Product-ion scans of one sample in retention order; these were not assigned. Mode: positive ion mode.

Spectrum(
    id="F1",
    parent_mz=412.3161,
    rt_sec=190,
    peaks=[(412.316, 36), (395.294, 20), (395.252, 4), (371.220, 4), (352.314, 100), (351.304, 15), (339.207, 7), (330.247, 31), (275.258, 56), (107.085, 3), (107.072, 14), (71.086, 3)]
)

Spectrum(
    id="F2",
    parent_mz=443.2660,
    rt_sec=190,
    peaks=[(443.267, 35), (401.261, 7), (383.248, 25), (341.237, 33), (327.221, 15), (324.232, 5), (323.226, 100), (309.210, 39)]
)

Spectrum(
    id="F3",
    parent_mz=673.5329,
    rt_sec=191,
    peaks=[(673.533, 46), (613.501, 4), (389.265, 5), (367.280, 16), (329.242, 100)]
)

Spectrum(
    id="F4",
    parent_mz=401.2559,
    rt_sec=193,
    peaks=[(383.253, 58), (341.250, 10), (341.103, 3), (323.226, 100), (59.067, 8)]
)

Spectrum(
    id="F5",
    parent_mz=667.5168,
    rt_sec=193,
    peaks=[(667.515, 100), (625.503, 7), (607.491, 50), (383.243, 6), (341.235, 19), (327.216, 5), (323.226, 40), (309.209, 16)]
)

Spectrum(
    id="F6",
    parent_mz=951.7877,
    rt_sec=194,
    peaks=[(951.788, 26), (891.771, 8), (667.518, 100), (607.492, 10), (323.226, 4)]
)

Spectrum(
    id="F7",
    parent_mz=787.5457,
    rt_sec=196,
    peaks=[(727.584, 10), (727.539, 38), (727.466, 25), (727.428, 4), (705.464, 8), (668.521, 8), (667.517, 92), (653.522, 8), (607.490, 11), (503.220, 3), (503.194, 8), (443.266, 100), (401.266, 7), (383.240, 11), (327.217, 7), (323.220, 5), (309.209, 9)]
)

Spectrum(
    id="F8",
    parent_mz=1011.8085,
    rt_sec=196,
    peaks=[(1011.804, 70), (951.783, 16), (951.708, 21), (727.534, 13), (727.458, 5), (667.518, 100)]
)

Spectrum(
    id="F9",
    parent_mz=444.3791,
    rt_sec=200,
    peaks=[(444.378, 100), (427.366, 4), (427.333, 3), (427.311, 3), (384.275, 4), (384.250, 19), (342.237, 17), (324.229, 41), (323.228, 7), (315.180, 5), (310.223, 6), (309.208, 6), (59.063, 92)]
)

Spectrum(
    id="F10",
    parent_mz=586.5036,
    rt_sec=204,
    peaks=[(586.500, 21), (569.381, 100), (569.268, 4), (435.309, 10), (425.362, 8), (413.267, 5), (383.312, 3), (289.256, 9), (281.137, 4), (279.233, 3), (273.254, 4), (135.085, 5), (119.085, 18), (88.113, 21)]
)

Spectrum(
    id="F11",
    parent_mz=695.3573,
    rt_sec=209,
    peaks=[(695.357, 100), (580.535, 23), (579.542, 5), (503.002, 2), (501.000, 2), (424.751, 2), (59.063, 10)]
)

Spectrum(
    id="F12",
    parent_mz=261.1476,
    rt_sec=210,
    peaks=[(201.058, 30), (160.034, 24), (160.000, 23), (158.995, 20), (158.022, 13), (141.007, 18), (140.004, 16), (99.980, 10), (98.975, 100), (59.062, 5)]
)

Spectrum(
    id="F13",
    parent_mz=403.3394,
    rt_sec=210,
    peaks=[(403.341, 22), (385.334, 100), (343.262, 42), (298.941, 6), (254.942, 6), (149.024, 11)]
)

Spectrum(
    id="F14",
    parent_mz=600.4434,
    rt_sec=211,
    peaks=[(600.444, 100), (532.270, 6), (531.284, 6), (439.383, 34), (411.351, 9), (327.247, 17), (177.090, 46), (133.079, 3), (133.059, 2), (88.117, 2)]
)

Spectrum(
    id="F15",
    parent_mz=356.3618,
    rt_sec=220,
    peaks=[(339.333, 15), (339.298, 4), (338.345, 3), (298.307, 22), (249.183, 8), (233.152, 4), (128.122, 3), (88.112, 4), (59.063, 100)]
)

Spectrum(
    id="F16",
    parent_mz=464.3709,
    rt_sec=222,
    peaks=[(464.366, 5), (447.288, 100), (429.373, 3), (181.027, 11), (171.139, 3), (165.090, 4), (74.099, 7)]
)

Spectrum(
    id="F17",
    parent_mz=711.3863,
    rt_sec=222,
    peaks=[(711.386, 100), (653.321, 8), (651.120, 2), (614.489, 2), (614.459, 1), (591.232, 3), (587.230, 3), (543.229, 4), (495.193, 6), (447.164, 2), (414.293, 1), (414.266, 21), (413.265, 14), (413.243, 1), (369.179, 3), (301.142, 5), (219.168, 6), (59.062, 10)]
)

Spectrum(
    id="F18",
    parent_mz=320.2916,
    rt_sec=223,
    peaks=[(320.291, 100), (303.197, 5), (275.235, 7), (261.109, 9), (158.991, 14), (139.996, 3), (98.975, 11)]
)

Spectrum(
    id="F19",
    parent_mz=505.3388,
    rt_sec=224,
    peaks=[(505.341, 100), (445.363, 2), (384.981, 2), (383.266, 6), (338.966, 4), (328.250, 7), (315.193, 3), (296.990, 8), (167.004, 1), (133.079, 1), (133.068, 5), (59.064, 20)]
)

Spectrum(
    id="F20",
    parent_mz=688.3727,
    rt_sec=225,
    peaks=[(688.373, 60), (671.377, 30), (671.351, 100), (671.326, 61), (551.285, 16), (431.224, 58), (395.220, 5), (271.138, 15), (253.122, 18), (231.099, 7), (219.094, 24), (149.019, 19), (105.080, 12), (105.075, 7)]
)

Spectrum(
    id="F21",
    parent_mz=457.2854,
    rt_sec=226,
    peaks=[(457.285, 100), (440.266, 5), (423.233, 2), (416.271, 14), (415.294, 3), (415.267, 5), (401.221, 65), (397.282, 34), (356.265, 4), (355.250, 8), (345.160, 27), (341.253, 7), (337.240, 19), (323.225, 17), (308.910, 4), (289.095, 18), (256.961, 4), (173.042, 6)]
)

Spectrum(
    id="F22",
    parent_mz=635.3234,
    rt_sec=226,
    peaks=[(635.325, 100), (579.261, 22), (523.199, 17), (510.930, 1), (470.897, 2), (467.136, 9), (413.261, 1), (411.049, 1), (361.098, 4), (335.180, 1), (335.168, 1), (305.038, 1), (297.135, 1), (279.115, 1), (223.049, 2), (219.174, 7), (203.142, 1), (163.112, 3)]
)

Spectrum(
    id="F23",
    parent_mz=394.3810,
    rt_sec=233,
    peaks=[(394.380, 59), (377.328, 65), (335.127, 8), (279.155, 25), (195.123, 51), (168.035, 10), (152.042, 11), (152.031, 26), (151.028, 85), (150.058, 15), (150.026, 88), (149.024, 62), (133.082, 15), (113.133, 6), (89.058, 12), (71.090, 6), (59.064, 100), (57.075, 10)]
)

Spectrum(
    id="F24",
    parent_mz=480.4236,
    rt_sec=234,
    peaks=[(463.387, 7), (445.408, 16), (439.321, 4), (431.372, 13), (414.268, 8), (391.340, 8), (377.326, 25), (359.313, 21), (355.077, 7), (329.276, 8), (223.060, 6), (207.031, 4), (195.139, 5), (195.122, 16), (149.021, 3), (89.117, 35), (88.113, 100), (87.083, 8)]
)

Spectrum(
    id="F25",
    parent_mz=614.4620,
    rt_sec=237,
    peaks=[(614.462, 100), (597.453, 5), (597.383, 4), (453.395, 2), (453.368, 2), (415.233, 6), (317.270, 2), (299.259, 1), (281.248, 1), (177.091, 35), (133.062, 3), (88.113, 3)]
)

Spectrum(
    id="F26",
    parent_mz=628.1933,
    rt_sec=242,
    peaks=[(628.194, 65), (611.295, 8), (611.169, 6), (593.178, 4), (593.153, 7), (517.248, 4), (445.118, 29), (429.086, 17), (371.100, 100), (357.889, 4), (355.069, 93), (341.021, 12), (297.079, 10), (285.012, 4), (281.048, 18), (267.000, 16), (223.063, 27), (207.033, 5)]
)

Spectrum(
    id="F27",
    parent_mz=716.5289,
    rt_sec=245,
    peaks=[(716.527, 100), (675.266, 4), (619.447, 3), (565.304, 2), (503.289, 2), (391.283, 48), (326.376, 3), (326.342, 40), (279.158, 9), (261.152, 2), (177.107, 3), (177.089, 18), (167.034, 4), (149.023, 15), (119.086, 2), (89.064, 2)]
)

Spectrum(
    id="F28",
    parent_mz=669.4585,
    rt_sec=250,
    peaks=[(669.468, 100), (596.338, 5), (413.276, 35), (279.167, 13), (279.092, 65), (219.176, 73), (59.063, 12)]
)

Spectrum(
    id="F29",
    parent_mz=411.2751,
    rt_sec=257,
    peaks=[(394.328, 8), (394.287, 5), (387.268, 5), (369.280, 13), (351.256, 100), (288.946, 4), (263.049, 3), (262.010, 3), (152.028, 5), (151.027, 5), (150.025, 6)]
)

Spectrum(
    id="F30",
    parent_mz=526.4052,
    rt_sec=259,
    peaks=[(526.412, 100), (509.398, 7), (413.262, 5), (327.181, 28), (177.091, 88), (133.085, 3), (133.065, 11)]
)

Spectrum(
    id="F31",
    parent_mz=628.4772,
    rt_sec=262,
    peaks=[(628.475, 100), (611.487, 3), (611.428, 14), (611.390, 2), (485.343, 4), (467.413, 5), (439.378, 5), (415.235, 8), (371.105, 8), (355.279, 2), (355.068, 8), (327.252, 2), (281.057, 2), (266.997, 2), (223.063, 2), (177.091, 30), (133.064, 3), (119.083, 2)]
)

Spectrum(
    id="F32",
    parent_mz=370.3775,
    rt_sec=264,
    peaks=[(370.378, 39), (353.346, 16), (312.324, 7), (88.113, 7), (59.063, 100)]
)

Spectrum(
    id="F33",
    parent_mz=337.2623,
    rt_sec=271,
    peaks=[(279.095, 100), (216.951, 22), (214.954, 33), (201.048, 28), (88.117, 9), (59.061, 4)]
)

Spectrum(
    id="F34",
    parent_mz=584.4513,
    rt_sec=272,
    peaks=[(584.458, 100), (567.451, 3), (371.213, 13), (371.199, 5), (246.998, 7), (177.090, 76), (133.064, 3)]
)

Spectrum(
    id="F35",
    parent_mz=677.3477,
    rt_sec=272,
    peaks=[(340.357, 15), (339.344, 100), (338.343, 70), (322.319, 19), (321.318, 17), (304.308, 12), (303.318, 4), (303.305, 4)]
)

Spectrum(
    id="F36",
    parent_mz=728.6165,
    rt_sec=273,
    peaks=[(728.621, 3), (391.284, 100), (279.158, 11), (261.148, 4), (167.034, 9), (149.024, 30), (113.133, 4)]
)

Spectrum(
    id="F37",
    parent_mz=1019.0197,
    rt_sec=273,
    peaks=[(1019.029, 14), (681.682, 75), (344.349, 100)]
)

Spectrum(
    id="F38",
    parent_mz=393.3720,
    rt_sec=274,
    peaks=[(393.372, 12), (281.167, 9), (280.169, 4), (263.159, 3), (262.152, 3), (169.040, 12), (168.038, 12), (167.034, 10), (151.029, 52), (150.027, 81), (149.024, 100), (113.134, 3), (109.103, 11), (72.095, 3), (71.087, 6)]
)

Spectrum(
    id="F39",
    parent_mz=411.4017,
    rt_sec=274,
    peaks=[(394.282, 6), (393.376, 19), (393.356, 5), (324.322, 4), (267.276, 13), (152.027, 7), (151.028, 14), (150.024, 6), (149.022, 5), (127.112, 16), (109.102, 100), (88.114, 5), (81.073, 4), (67.056, 8), (57.072, 4)]
)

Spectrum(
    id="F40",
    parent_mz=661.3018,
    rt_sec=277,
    peaks=[(661.293, 100), (643.284, 30), (643.259, 30), (184.074, 40), (88.113, 11)]
)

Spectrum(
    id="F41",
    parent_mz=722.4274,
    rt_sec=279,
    peaks=[(722.429, 100), (705.498, 3), (705.382, 1), (332.149, 1), (233.178, 1), (102.128, 21), (60.083, 1)]
)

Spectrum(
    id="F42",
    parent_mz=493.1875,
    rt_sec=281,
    peaks=[(493.183, 100), (476.327, 6), (417.163, 11), (378.092, 5), (368.879, 5), (364.200, 3), (364.180, 17), (364.164, 14), (349.231, 13), (327.247, 8), (305.038, 11), (279.115, 7), (241.058, 11), (223.051, 17), (159.077, 6), (147.119, 3), (103.129, 4), (102.128, 18)]
)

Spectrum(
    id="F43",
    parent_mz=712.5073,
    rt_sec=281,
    peaks=[(712.514, 100), (695.391, 8), (694.384, 28), (694.358, 18), (644.302, 4), (623.339, 7), (621.319, 35), (509.186, 5), (89.117, 5), (88.113, 13), (74.062, 1)]
)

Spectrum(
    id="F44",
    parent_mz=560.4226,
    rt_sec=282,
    peaks=[(560.420, 100), (441.311, 38), (427.299, 11), (399.277, 8), (371.246, 22), (371.232, 14), (355.285, 42), (327.249, 7), (227.126, 4), (88.111, 26)]
)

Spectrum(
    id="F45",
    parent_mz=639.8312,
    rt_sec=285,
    peaks=[(623.321, 6), (622.312, 100), (621.309, 4), (566.251, 45), (565.247, 8), (510.189, 60), (509.185, 23), (454.127, 17), (453.123, 10), (336.181, 9), (335.178, 7), (280.118, 7), (279.115, 8), (272.210, 6), (271.206, 4), (224.055, 6), (223.052, 11)]
)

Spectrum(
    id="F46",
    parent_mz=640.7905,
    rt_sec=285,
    peaks=[(623.315, 100), (622.312, 4), (567.254, 25), (566.252, 7), (511.191, 30), (510.188, 15), (455.129, 7), (454.125, 6), (337.184, 3), (336.182, 4), (280.118, 4), (224.055, 3), (223.052, 4)]
)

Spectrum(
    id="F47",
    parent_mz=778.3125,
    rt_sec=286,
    peaks=[(778.316, 28), (737.288, 22), (737.240, 8), (720.280, 5), (719.274, 100)]
)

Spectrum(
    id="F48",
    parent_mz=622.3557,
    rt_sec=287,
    peaks=[(566.251, 73), (565.247, 12), (510.189, 100), (509.185, 35), (454.127, 27), (453.123, 16), (434.156, 6), (398.063, 4), (397.061, 4), (336.181, 16), (335.178, 12), (280.118, 12), (279.115, 14), (272.209, 11), (271.206, 8), (224.055, 9), (223.052, 18), (215.143, 4)]
)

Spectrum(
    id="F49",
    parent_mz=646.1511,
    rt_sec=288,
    peaks=[(621.303, 100), (565.241, 70), (513.460, 4), (509.181, 96), (453.117, 63), (433.163, 13), (397.055, 15), (377.095, 11), (335.175, 29), (321.019, 3), (297.123, 16), (281.130, 3), (279.113, 26), (271.206, 21), (223.048, 17), (215.145, 7), (213.158, 5), (205.040, 5)]
)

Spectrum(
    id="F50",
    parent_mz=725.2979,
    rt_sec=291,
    peaks=[(725.289, 47), (684.231, 24), (643.289, 100)]
)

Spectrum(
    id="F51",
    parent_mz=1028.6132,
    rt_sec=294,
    peaks=[(1028.614, 15), (638.335, 37), (621.308, 100), (565.246, 7), (509.183, 3), (391.284, 9)]
)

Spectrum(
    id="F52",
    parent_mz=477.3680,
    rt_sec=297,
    peaks=[(477.375, 100), (460.298, 6), (460.277, 5), (417.274, 5), (417.171, 7), (417.000, 5), (395.274, 5), (372.947, 9), (363.304, 8), (361.097, 5), (346.990, 4), (328.257, 4), (288.922, 4), (245.139, 4), (151.089, 5), (113.097, 5), (88.117, 4), (59.064, 69)]
)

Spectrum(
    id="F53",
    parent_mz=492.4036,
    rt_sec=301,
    peaks=[(492.408, 29), (475.294, 28), (419.241, 10), (363.173, 19), (307.111, 10), (251.048, 10), (102.129, 100)]
)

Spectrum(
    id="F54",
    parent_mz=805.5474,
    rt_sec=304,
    peaks=[(805.542, 93), (788.523, 100), (788.462, 5), (770.507, 81), (732.470, 16), (714.441, 6), (570.348, 19), (552.340, 20), (514.291, 5), (415.275, 14), (414.272, 29), (413.267, 18), (352.186, 17), (334.173, 11), (219.173, 11)]
)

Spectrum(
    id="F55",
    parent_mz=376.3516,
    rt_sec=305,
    peaks=[(376.351, 100), (359.317, 9), (359.298, 5), (359.239, 6), (341.318, 4), (341.299, 20), (341.252, 9), (341.227, 12), (332.016, 5), (316.002, 5), (274.978, 7), (267.272, 9), (256.963, 33), (215.125, 4), (201.147, 9), (98.979, 4), (95.088, 3), (81.070, 2)]
)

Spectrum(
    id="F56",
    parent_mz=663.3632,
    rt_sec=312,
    peaks=[(663.359, 100), (59.075, 3), (59.062, 8)]
)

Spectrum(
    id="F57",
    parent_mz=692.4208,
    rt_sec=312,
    peaks=[(692.418, 100), (651.341, 16), (597.209, 20), (595.253, 5), (413.267, 8), (301.161, 7), (88.112, 49), (71.059, 3)]
)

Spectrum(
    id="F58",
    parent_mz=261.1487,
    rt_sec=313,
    peaks=[(201.019, 4), (200.033, 15), (178.017, 16), (178.006, 7), (160.042, 10), (160.030, 7), (159.996, 8), (159.047, 10), (159.031, 10), (158.998, 28), (141.001, 33), (140.006, 30), (99.981, 21), (98.976, 100), (59.061, 4)]
)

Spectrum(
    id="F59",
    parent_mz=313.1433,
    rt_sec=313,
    peaks=[(271.930, 15), (205.081, 18), (149.022, 100), (91.056, 61), (65.043, 6), (59.063, 5)]
)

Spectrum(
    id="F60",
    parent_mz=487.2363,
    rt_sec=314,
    peaks=[(487.237, 48), (417.158, 100), (262.988, 10), (147.023, 5), (88.109, 6)]
)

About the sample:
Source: Homo sapiens
Sample: clinical group: epiretinal membrane; method: positive mode; material: vitreous body
Dataset: Metabolomics Workbench ST000699 - GNPS - Human vitreous amino acid & lipid analysis
Keywords: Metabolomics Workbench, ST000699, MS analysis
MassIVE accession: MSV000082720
